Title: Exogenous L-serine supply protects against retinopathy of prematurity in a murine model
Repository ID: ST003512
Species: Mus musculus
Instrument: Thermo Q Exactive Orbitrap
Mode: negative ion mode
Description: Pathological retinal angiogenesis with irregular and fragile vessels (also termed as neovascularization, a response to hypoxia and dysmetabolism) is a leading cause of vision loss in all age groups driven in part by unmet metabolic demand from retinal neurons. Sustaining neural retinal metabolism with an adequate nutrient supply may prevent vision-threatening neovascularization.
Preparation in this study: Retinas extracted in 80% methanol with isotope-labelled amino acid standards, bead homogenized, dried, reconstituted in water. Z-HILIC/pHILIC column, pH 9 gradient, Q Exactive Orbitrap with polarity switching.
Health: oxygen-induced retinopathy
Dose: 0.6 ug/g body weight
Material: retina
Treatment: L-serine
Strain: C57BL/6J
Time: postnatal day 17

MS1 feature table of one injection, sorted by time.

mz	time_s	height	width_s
161.0076	540	1.4e4	37
340.0418	541	3.4e4	7
175.0611	541	2.3e4	8
228.9991	541	1.3e4	14
106.0204	541	1.2e4	18
211.0269	543	7.3e4	10
344.0390	544	3.8e4	11
302.9950	544	3.2e4	11
194.9045	544	2.1e4	28
272.0223	544	1.9e4	8
151.9910	544	1.2e4	9
304.0650	545	1.0e5	21
133.0141	545	9.0e4	7
282.1681	545	8.1e4	12
277.0853	545	6.1e4	9
320.0390	545	2.7e4	17
68.0129	545	2.1e4	20
211.0381	546	6.3e4	16
289.1026	546	3.1e4	10
127.8959	548	9.3e4	45
185.0112	548	6.9e4	9
134.0458	548	2.3e4	23
85.9983	548	1.7e4	26
226.0378	548	1.3e4	28
137.0261	548	1.2e4	104
171.8303	548	1.2e4	17
133.0142	549	8.7e4	6
134.8647	549	8.0e4	10
848.2665	549	5.0e4	12
121.0281	549	1.8e4	27
338.0406	549	1.2e4	17
587.1569	550	4.5e4	16
88.0391	550	2.4e4	10
418.1204	550	2.2e4	9
345.0788	550	1.7e4	13
348.0858	550	1.4e4	6
285.5348	550	1.4e4	6
870.2479	550	1.2e4	14
572.0788	552	7.3e4	9
281.9980	552	7.0e4	9
239.0024	552	4.4e4	9
327.0556	552	3.0e4	10
316.9795	552	1.8e4	12
144.0049	552	1.3e4	10
252.0647	553	4.9e4	21
334.9902	553	1.6e4	10
75.0075	554	3.2e4	15
230.0657	554	2.5e4	8
108.0190	554	2.1e4	20
701.2118	554	1.3e4	8
238.0491	554	1.3e4	25
226.7999	554	1.3e4	22
271.0561	555	1.8e4	8
165.9623	557	2.2e4	8
167.9780	557	1.3e4	10
175.0613	558	2.1e4	19
94.9959	558	1.7e4	37
258.0738	558	1.3e4	16
126.9036	559	5.2e4	21
173.0803	559	2.9e4	8
224.8021	559	2.4e4	47
152.9944	559	1.4e4	8
332.1241	561	2.6e4	8
252.0535	561	2.5e4	13
194.9384	561	2.5e4	9
94.9629	561	1.7e4	13
222.0969	561	1.6e4	20
344.0578	561	1.2e4	12
174.9534	562	2.2e4	13
94.9962	562	1.9e4	8
155.9454	562	1.7e4	15
95.9748	562	1.2e4	8
225.7945	563	3.5e4	45
173.9560	563	3.2e4	12
223.7971	565	5.9e4	44
221.7992	565	5.8e4	46
333.0486	565	1.5e4	8
179.9958	565	1.2e4	15
94.9623	567	1.9e4	58
149.0443	568	2.8e4	16
210.9815	568	1.8e4	16
134.0457	568	1.7e4	19
187.1074	570	1.5e4	18
173.0077	571	7.6e4	22
202.1071	571	4.5e4	14
178.0706	571	2.8e4	14
187.0835	571	1.3e4	16
78.9577	571	1.3e4	6
95.9788	573	7.8e4	140
151.0112	573	4.6e4	8
152.9943	573	2.7e4	10
171.0049	573	1.4e4	10
158.1171	573	1.2e4	14
321.0481	574	1.2e4	11
158.0443	575	8.4e4	8
175.0611	575	2.5e4	7
174.0393	577	3.1e4	29
247.0382	577	2.4e4	8
166.9823	578	7.4e4	81
166.0165	578	1.5e4	34
338.0474	578	1.5e4	14
106.0592	578	1.2e4	15
183.0396	578	1.1e4	5
664.1164	579	1.0e5	8
331.5537	579	2.5e4	9
134.0457	579	1.7e4	22
294.0279	579	1.4e4	10
245.1130	581	3.4e4	13
194.9385	581	1.9e4	13
290.0327	582	3.1e4	10
232.9233	582	2.5e4	20
145.0505	584	8.9e4	11
91.0289	584	7.9e4	37
175.0612	584	2.8e4	8
156.0552	584	1.6e4	8
203.0093	584	1.5e4	10
158.0459	584	1.5e4	4
181.0129	584	1.2e4	10
177.0390	585	1.5e4	10
239.8796	587	5.9e4	13
154.0494	587	4.1e4	13
87.0439	587	2.3e4	12
164.9793	587	1.1e4	10
237.8817	588	9.6e4	14
148.0614	588	7.4e4	12
254.0141	588	7.1e4	24
281.0438	588	3.8e4	7
342.8968	588	3.6e4	12
331.0705	588	1.8e4	9
241.8770	588	1.5e4	12
236.0035	588	1.5e4	20
95.9332	588	1.3e4	7
339.0949	588	1.2e4	6
145.0505	589	5.6e4	9
317.1128	589	3.0e4	9
344.8950	589	1.9e4	9
161.0439	591	4.5e4	12
318.0750	591	3.3e4	11
176.0548	591	2.0e4	10
142.9971	592	1.0e5	14
210.9999	592	5.7e4	9
260.0221	592	1.8e4	10
372.0922	592	1.6e4	9
140.9824	592	1.5e4	7
161.0553	592	1.4e4	9
202.0471	594	9.9e4	12
320.0908	594	9.6e4	8
354.0306	594	8.2e4	10
393.1485	594	4.5e4	8
163.0386	594	4.3e4	12
399.0950	594	3.5e4	10
119.0488	594	3.1e4	12
218.0211	594	2.3e4	11
364.0579	594	1.8e4	7
409.1219	594	1.6e4	7
405.1027	594	1.6e4	10
342.0728	594	1.1e4	5
189.0890	595	5.0e4	11
151.0596	595	4.3e4	10
194.9044	595	3.9e4	21
272.0434	595	3.7e4	8
97.0030	595	2.1e4	8
212.0744	595	2.0e4	11
112.9866	595	1.6e4	16
354.0817	595	1.6e4	7
145.0602	595	1.1e4	10
126.9036	597	5.3e4	81
197.0110	597	4.9e4	8
114.0295	597	2.7e4	8
232.0813	597	2.5e4	6
360.0914	597	2.4e4	7
328.0331	597	1.9e4	10
307.0657	597	1.5e4	8
378.0792	598	2.3e4	6
356.9744	598	1.5e4	24
213.0154	598	1.4e4	8
131.0349	599	9.9e4	8
145.0505	599	8.8e4	21
163.0611	599	6.3e4	54
130.0396	599	5.0e4	9
157.0506	599	5.0e4	18
175.0604	599	2.5e4	6
189.0768	599	2.4e4	17
149.0455	599	2.3e4	29
355.0496	599	2.2e4	5
243.1449	599	1.9e4	16
187.0613	599	1.5e4	5
212.0927	599	1.3e4	6
221.9283	599	1.1e4	12
134.8633	600	6.7e4	13
78.3842	600	1.6e4	13
210.0771	600	1.5e4	16
189.0026	602	4.9e4	13
365.0348	602	3.4e4	13
175.1066	602	1.8e4	5
84.7106	602	1.5e4	13
85.9991	602	1.3e4	10
203.8330	603	6.1e4	63
205.8312	603	5.5e4	46
372.0592	603	4.8e4	7
